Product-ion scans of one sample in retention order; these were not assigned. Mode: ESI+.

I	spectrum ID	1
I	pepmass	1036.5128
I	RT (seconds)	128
|Product m/z|Height|
|-----|-----|
|119.086|37|
|133.066|11|
|263.128|21|
|307.119|17|
|397.204|62|
|411.182|31|
|489.209|12|
|531.276|999|
|547.272|13|
|548.300|425|
|1036.510|326|
END

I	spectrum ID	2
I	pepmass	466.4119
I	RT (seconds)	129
|Product m/z|Height|
|-----|-----|
|133.092|95|
|171.144|179|
|236.152|163|
|259.244|88|
|332.145|150|
|337.024|50|
|383.183|54|
|385.345|269|
|389.338|162|
|403.358|999|
|406.237|221|
|413.342|753|
|423.296|226|
|431.335|57|
|431.344|85|
|431.354|439|
|431.364|114|
|448.321|174|
|449.360|262|
|449.373|407|
END

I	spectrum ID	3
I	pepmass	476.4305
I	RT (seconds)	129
|Product m/z|Height|
|-----|-----|
|83.085|55|
|100.113|209|
|195.120|16|
|295.197|307|
|296.198|540|
|355.225|57|
|356.221|269|
|356.253|97|
|416.275|35|
|416.297|15|
|476.432|999|
END

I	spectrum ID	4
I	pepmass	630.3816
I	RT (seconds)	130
|Product m/z|Height|
|-----|-----|
|83.087|13|
|100.113|125|
|119.086|139|
|133.064|37|
|235.148|11|
|237.164|6|
|243.102|7|
|263.128|61|
|307.118|23|
|397.201|78|
|411.180|38|
|531.274|416|
|628.373|10|
|630.378|999|
END

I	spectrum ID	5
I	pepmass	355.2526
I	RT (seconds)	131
|Product m/z|Height|
|-----|-----|
|56.968|12|
|98.975|13|
|294.262|23|
|295.196|999|
|337.286|15|
END

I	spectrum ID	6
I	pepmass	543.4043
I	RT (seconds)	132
|Product m/z|Height|
|-----|-----|
|104.108|55|
|240.096|32|
|240.117|42|
|341.304|113|
|487.175|15|
|543.401|999|
END

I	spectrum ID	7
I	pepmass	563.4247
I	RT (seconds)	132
|Product m/z|Height|
|-----|-----|
|59.066|26|
|162.957|90|
|283.193|120|
|292.302|57|
|339.260|15|
|342.311|120|
|343.219|47|
|503.251|99|
|503.291|28|
|504.260|467|
|528.400|39|
|545.447|29|
|563.429|999|
END

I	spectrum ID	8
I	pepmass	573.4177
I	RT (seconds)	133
|Product m/z|Height|
|-----|-----|
|119.093|24|
|317.189|64|
|453.187|582|
|453.291|29|
|513.111|20|
|513.182|41|
|513.250|122|
|513.324|216|
|513.362|30|
|532.179|10|
|555.437|69|
|573.426|999|
END

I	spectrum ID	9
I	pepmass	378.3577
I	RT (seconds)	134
|Product m/z|Height|
|-----|-----|
|100.108|47|
|151.098|48|
|201.039|22|
|201.052|119|
|235.164|36|
|256.969|37|
|257.967|50|
|279.095|999|
|298.989|54|
|378.361|343|
END

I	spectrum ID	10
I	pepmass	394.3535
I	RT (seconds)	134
|Product m/z|Height|
|-----|-----|
|57.072|10|
|89.061|180|
|100.115|14|
|107.070|28|
|133.087|161|
|151.094|50|
|177.111|85|
|195.123|999|
|311.176|64|
|377.207|35|
|377.327|898|
|394.353|666|
END

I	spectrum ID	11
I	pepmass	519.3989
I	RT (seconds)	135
|Product m/z|Height|
|-----|-----|
|104.111|62|
|117.071|22|
|143.153|24|
|239.161|47|
|295.192|248|
|301.216|79|
|355.255|57|
|378.106|89|
|437.184|85|
|459.187|42|
|459.198|316|
|459.244|87|
|460.244|131|
|460.291|109|
|501.397|91|
|502.198|46|
|502.279|23|
|519.398|999|
END

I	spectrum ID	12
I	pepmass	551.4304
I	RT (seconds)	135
|Product m/z|Height|
|-----|-----|
|59.063|47|
|86.099|38|
|104.103|31|
|111.044|43|
|119.084|373|
|120.085|22|
|120.091|138|
|133.062|35|
|134.067|83|
|135.080|125|
|184.073|143|
|235.148|63|
|237.159|134|
|237.175|47|
|238.169|190|
|280.130|26|
|295.193|441|
|297.131|79|
|310.139|117|
|319.210|37|
|413.193|62|
|506.363|173|
|522.262|70|
|534.295|999|
|551.436|424|
END

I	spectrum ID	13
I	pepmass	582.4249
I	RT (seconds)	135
|Product m/z|Height|
|-----|-----|
|104.108|22|
|184.074|131|
|506.364|67|
|524.375|999|
|582.429|125|
END

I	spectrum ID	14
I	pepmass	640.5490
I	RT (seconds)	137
|Product m/z|Height|
|-----|-----|
|100.106|33|
|100.116|100|
|104.109|102|
|123.081|25|
|184.070|75|
|279.231|84|
|282.010|75|
|477.407|24|
|520.267|101|
|525.365|204|
|546.348|78|
|559.486|131|
|577.467|134|
|580.286|147|
|623.232|83|
|623.293|139|
|623.345|83|
|640.549|999|
END

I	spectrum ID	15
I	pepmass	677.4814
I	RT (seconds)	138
|Product m/z|Height|
|-----|-----|
|184.079|37|
|558.159|40|
|617.182|505|
|677.476|999|
END

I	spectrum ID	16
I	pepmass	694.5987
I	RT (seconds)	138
|Product m/z|Height|
|-----|-----|
|83.087|6|
|100.113|154|
|123.119|10|
|184.072|31|
|253.255|5|
|361.242|10|
|524.363|50|
|577.480|32|
|579.539|362|
|634.380|13|
|634.429|52|
|634.458|32|
|694.600|999|
END

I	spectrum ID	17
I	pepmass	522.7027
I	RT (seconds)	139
|Product m/z|Height|
|-----|-----|
|104.103|118|
|184.072|999|
|339.295|86|
|504.396|469|
|504.426|313|
END

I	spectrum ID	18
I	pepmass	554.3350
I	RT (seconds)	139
|Product m/z|Height|
|-----|-----|
|104.109|135|
|184.068|405|
|203.008|47|
|321.028|534|
|377.088|547|
|377.102|257|
|433.154|345|
|494.203|147|
|496.350|222|
|496.394|74|
|537.195|999|
END

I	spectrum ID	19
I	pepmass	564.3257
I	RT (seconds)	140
|Product m/z|Height|
|-----|-----|
|83.091|9|
|100.112|41|
|104.110|15|
|145.101|11|
|195.117|8|
|208.124|17|
|216.178|18|
|220.125|112|
|222.135|9|
|223.139|9|
|223.148|60|
|225.057|52|
|225.075|9|
|235.150|406|
|237.152|18|
|237.169|20|
|313.139|23|
|331.148|529|
|465.224|197|
|505.259|67|
|529.426|55|
|547.233|21|
|547.444|7|
|562.551|14|
|564.327|999|
END

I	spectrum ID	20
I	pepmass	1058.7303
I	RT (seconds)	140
|Product m/z|Height|
|-----|-----|
|104.108|7|
|184.071|8|
|506.367|16|
|524.374|77|
|525.358|8|
|525.382|18|
|526.377|23|
|527.367|6|
|546.354|43|
|562.302|6|
|797.044|8|
|1047.741|314|
|1048.759|10|
|1058.722|999|
END

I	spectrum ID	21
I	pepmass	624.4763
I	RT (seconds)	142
|Product m/z|Height|
|-----|-----|
|104.108|30|
|184.073|123|
|185.076|18|
|506.293|16|
|506.362|39|
|507.365|71|
|508.293|12|
|524.370|687|
|525.377|999|
|562.320|66|
|564.324|15|
|624.470|66|
END

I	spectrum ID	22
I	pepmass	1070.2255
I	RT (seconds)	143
|Product m/z|Height|
|-----|-----|
|104.108|24|
|487.281|319|
|488.283|24|
|538.383|15|
|546.354|999|
|547.355|184|
|627.476|17|
|805.029|33|
|1070.219|840|
END

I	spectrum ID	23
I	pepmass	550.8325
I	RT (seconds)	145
|Product m/z|Height|
|-----|-----|
|60.082|33|
|86.097|85|
|104.108|273|
|125.002|66|
|184.073|999|
|462.204|33|
|506.358|388|
|518.228|35|
|521.261|117|
|532.378|490|
|541.824|74|
|550.834|731|
END

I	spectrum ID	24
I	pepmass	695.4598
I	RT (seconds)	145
|Product m/z|Height|
|-----|-----|
|59.064|31|
|100.114|130|
|101.112|25|
|104.108|96|
|184.067|20|
|203.011|32|
|262.080|40|
|282.908|12|
|447.218|26|
|487.267|16|
|487.297|27|
|546.376|23|
|552.568|17|
|554.340|999|
|554.836|119|
|562.322|75|
|580.541|110|
|596.284|24|
|605.199|28|
|617.217|18|
|635.221|47|
|635.448|21|
|635.467|73|
|661.223|13|
|664.246|31|
|664.280|13|
|695.461|492|
END

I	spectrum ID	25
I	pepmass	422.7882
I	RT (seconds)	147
|Product m/z|Height|
|-----|-----|
|112.989|28|
|195.120|12|
|223.116|78|
|321.211|999|
|362.230|50|
|381.228|17|
|387.328|52|
|422.794|198|
END

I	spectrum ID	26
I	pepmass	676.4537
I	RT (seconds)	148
|Product m/z|Height|
|-----|-----|
|184.073|129|
|557.162|47|
|616.179|999|
|676.460|492|
END

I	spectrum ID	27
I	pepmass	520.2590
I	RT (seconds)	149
|Product m/z|Height|
|-----|-----|
|147.026|56|
|184.080|18|
|241.069|26|
|321.029|274|
|377.091|999|
|377.132|39|
|433.159|466|
|503.237|886|
|503.391|30|
|503.424|89|
|520.264|244|
END

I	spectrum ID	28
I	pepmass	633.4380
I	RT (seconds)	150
|Product m/z|Height|
|-----|-----|
|100.114|296|
|101.114|35|
|103.090|35|
|119.084|247|
|121.099|153|
|264.131|226|
|353.193|196|
|355.214|328|
|534.268|121|
|534.295|241|
|616.165|999|
|616.185|173|
END

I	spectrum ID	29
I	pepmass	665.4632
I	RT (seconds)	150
|Product m/z|Height|
|-----|-----|
|100.113|309|
|184.072|45|
|220.179|33|
|447.173|35|
|525.193|154|
|544.186|13|
|581.259|310|
|582.240|54|
|637.295|71|
|637.317|106|
|638.306|125|
|655.346|14|
|665.464|999|
END

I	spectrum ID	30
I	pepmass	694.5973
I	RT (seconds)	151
|Product m/z|Height|
|-----|-----|
|71.085|8|
|83.094|8|
|100.112|222|
|297.241|23|
|361.232|17|
|579.543|574|
|634.437|34|
|634.455|109|
|634.475|23|
|692.162|35|
|694.599|999|
END

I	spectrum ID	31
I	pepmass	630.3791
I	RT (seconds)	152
|Product m/z|Height|
|-----|-----|
|100.114|94|
|119.086|156|
|133.065|38|
|235.146|14|
|237.167|8|
|243.101|9|
|263.131|63|
|307.116|28|
|397.202|83|
|411.182|52|
|531.275|665|
|630.380|999|
END

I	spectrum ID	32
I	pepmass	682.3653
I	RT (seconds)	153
|Product m/z|Height|
|-----|-----|
|337.023|7|
|393.088|10|
|525.186|38|
|581.245|120|
|637.306|241|
|680.187|7|
|682.365|999|
END

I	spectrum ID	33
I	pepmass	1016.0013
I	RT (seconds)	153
|Product m/z|Height|
|-----|-----|
|100.113|33|
|582.236|12|
|637.300|28|
|637.330|27|
|638.295|10|
|638.329|31|
|639.314|44|
|640.326|21|
|657.156|12|
|659.290|999|
|660.288|47|
|735.275|33|
|736.414|763|
|737.404|29|
|738.416|15|
|738.434|16|
|739.399|13|
|739.414|16|
|1016.004|499|
END

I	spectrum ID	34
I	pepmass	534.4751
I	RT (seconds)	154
|Product m/z|Height|
|-----|-----|
|100.114|152|
|119.084|233|
|120.089|172|
|121.092|68|
|133.057|34|
|264.134|12|
|310.121|39|
|376.313|42|
|397.042|175|
|398.205|15|
|399.199|29|
|413.181|45|
|414.201|74|
|439.131|31|
|534.472|999|
END

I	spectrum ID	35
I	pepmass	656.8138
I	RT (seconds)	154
|Product m/z|Height|
|-----|-----|
|337.026|25|
|338.028|27|
|339.026|14|
|394.091|14|
|525.181|43|
|526.184|39|
|527.189|76|
|581.242|76|
|582.247|104|
|583.247|306|
|637.305|218|
|638.311|35|
|639.312|999|
|640.307|27|
|640.335|14|
|654.323|12|
|654.345|21|
|656.806|54|
END

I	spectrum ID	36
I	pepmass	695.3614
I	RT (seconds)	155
|Product m/z|Height|
|-----|-----|
|59.063|108|
|100.113|7|
|525.184|13|
|581.249|52|
|582.243|7|
|635.307|7|
|637.306|146|
|638.304|9|
|654.336|38|
|693.149|8|
|695.362|999|
END

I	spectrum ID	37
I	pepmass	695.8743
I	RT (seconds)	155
|Product m/z|Height|
|-----|-----|
|59.064|94|
|59.086|11|
|100.115|97|
|101.116|36|
|393.078|21|
|469.106|23|
|525.149|24|
|525.174|40|
|526.175|49|
|581.247|612|
|582.255|321|
|635.477|40|
|637.258|27|
|637.305|999|
|638.313|662|
|639.315|27|
|654.341|318|
|655.326|207|
|655.358|66|
END

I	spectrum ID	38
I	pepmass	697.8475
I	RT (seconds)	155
|Product m/z|Height|
|-----|-----|
|83.084|10|
|100.110|38|
|337.027|31|
|393.091|32|
|525.160|33|
|525.188|42|
|581.243|279|
|582.249|34|
|637.304|999|
|638.311|195|
|638.344|12|
|659.285|373|
|660.291|23|
|697.843|12|
END

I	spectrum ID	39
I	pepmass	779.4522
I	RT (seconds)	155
|Product m/z|Height|
|-----|-----|
|142.138|27|
|143.119|75|
|143.154|999|
|659.292|50|
|717.319|26|
|719.280|51|
|719.306|177|
|735.311|70|
|735.458|17|
|762.361|53|
|779.451|432|
END

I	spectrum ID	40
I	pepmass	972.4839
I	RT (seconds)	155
|Product m/z|Height|
|-----|-----|
|525.182|25|
|581.243|160|
|637.306|999|
|638.312|25|
|654.332|227|
|972.482|169|
END

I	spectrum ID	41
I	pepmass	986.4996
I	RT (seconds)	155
|Product m/z|Height|
|-----|-----|
|581.224|171|
|581.251|144|
|637.306|969|
|638.322|90|
|654.334|124|
|659.279|10|
|660.303|71|
|661.313|31|
|675.249|21|
|675.275|31|
|676.270|31|
|677.260|21|
|682.365|999|
|683.388|31|
|986.500|241|
END

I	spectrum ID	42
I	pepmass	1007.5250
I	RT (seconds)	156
|Product m/z|Height|
|-----|-----|
|88.078|20|
|88.113|16|
|369.302|81|
|370.296|82|
|371.250|16|
|469.121|27|
|525.185|29|
|581.241|217|
|637.304|999|
|638.283|85|
|638.315|98|
|654.304|54|
|654.332|181|
|659.279|32|
|660.295|22|
|696.370|11|
|724.380|921|
|724.426|184|
|725.390|11|
|736.272|11|
|947.453|65|
|947.521|335|
|985.493|26|
|998.911|53|
|1007.521|120|
END

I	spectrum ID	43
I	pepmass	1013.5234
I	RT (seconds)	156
|Product m/z|Height|
|-----|-----|
|100.112|27|
|525.179|16|
|581.245|145|
|637.306|999|
|638.303|21|
|638.329|11|
|654.332|170|
|660.279|10|
|736.411|871|
|737.409|17|
|974.929|71|
|1013.525|293|
END

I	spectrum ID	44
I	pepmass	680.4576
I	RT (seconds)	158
|Product m/z|Height|
|-----|-----|
|184.073|249|
|526.181|65|
|529.219|33|
|582.247|86|
|638.309|144|
|641.817|54|
|650.334|18|
|663.278|129|
|680.456|999|
END

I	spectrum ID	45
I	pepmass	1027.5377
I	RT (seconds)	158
|Product m/z|Height|
|-----|-----|
|100.115|21|
|496.350|13|
|637.309|126|
|659.286|130|
|682.366|999|
|683.371|47|
|683.387|26|
|736.412|873|
|737.410|11|
|967.528|25|
END

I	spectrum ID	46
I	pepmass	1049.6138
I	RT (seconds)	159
|Product m/z|Height|
|-----|-----|
|88.077|14|
|413.270|59|
|413.327|999|
|659.281|63|
|719.305|10|
|724.349|26|
|724.384|17|
|724.406|42|
|724.428|17|
|725.373|90|
|725.391|23|
|725.421|33|
|726.407|51|
|736.408|172|
|736.448|68|
|737.385|31|
|737.422|219|
|738.388|21|
|738.438|58|
|929.514|41|
|929.551|29|
|945.526|18|
|989.468|18|
|989.518|20|
|989.564|49|
|1049.619|98|
END

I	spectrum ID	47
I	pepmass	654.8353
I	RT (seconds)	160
|Product m/z|Height|
|-----|-----|
|337.024|43|
|393.085|38|
|469.118|24|
|525.180|126|
|581.243|475|
|582.245|38|
|637.306|999|
|638.309|156|
END

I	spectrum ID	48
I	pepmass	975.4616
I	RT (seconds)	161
|Product m/z|Height|
|-----|-----|
|581.233|124|
|637.279|130|
|637.305|461|
|654.344|292|
|655.332|88|
|659.278|205|
|659.295|88|
|660.291|220|
|660.319|44|
|975.458|999|
END

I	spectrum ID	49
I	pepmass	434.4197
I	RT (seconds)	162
|Product m/z|Height|
|-----|-----|
|55.054|10|
|88.076|501|
|88.114|630|
|100.114|137|
|119.084|179|
|120.087|45|
|135.077|32|
|136.088|48|
|159.126|17|
|211.064|20|
|224.063|61|
|243.126|64|
|334.157|75|
|335.219|75|
|351.172|26|
|351.224|51|
|351.278|154|
|377.093|213|
|378.102|666|
|392.229|27|
|399.328|27|
|416.374|56|
|417.225|420|
|417.269|84|
|434.420|999|
END

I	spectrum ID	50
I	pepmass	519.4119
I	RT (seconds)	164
|Product m/z|Height|
|-----|-----|
|100.114|31|
|101.116|34|
|147.019|7|
|239.163|216|
|303.227|98|
|398.976|11|
|415.195|17|
|435.174|53|
|436.198|6|
|437.186|47|
|458.287|18|
|459.185|6|
|459.214|12|
|459.255|18|
|460.234|6|
|460.258|55|
|463.239|24|
|475.302|18|
|502.405|38|
|519.404|999|
END

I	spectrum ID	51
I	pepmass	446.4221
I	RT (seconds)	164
|Product m/z|Height|
|-----|-----|
|100.112|284|
|100.123|37|
|446.427|999|
END

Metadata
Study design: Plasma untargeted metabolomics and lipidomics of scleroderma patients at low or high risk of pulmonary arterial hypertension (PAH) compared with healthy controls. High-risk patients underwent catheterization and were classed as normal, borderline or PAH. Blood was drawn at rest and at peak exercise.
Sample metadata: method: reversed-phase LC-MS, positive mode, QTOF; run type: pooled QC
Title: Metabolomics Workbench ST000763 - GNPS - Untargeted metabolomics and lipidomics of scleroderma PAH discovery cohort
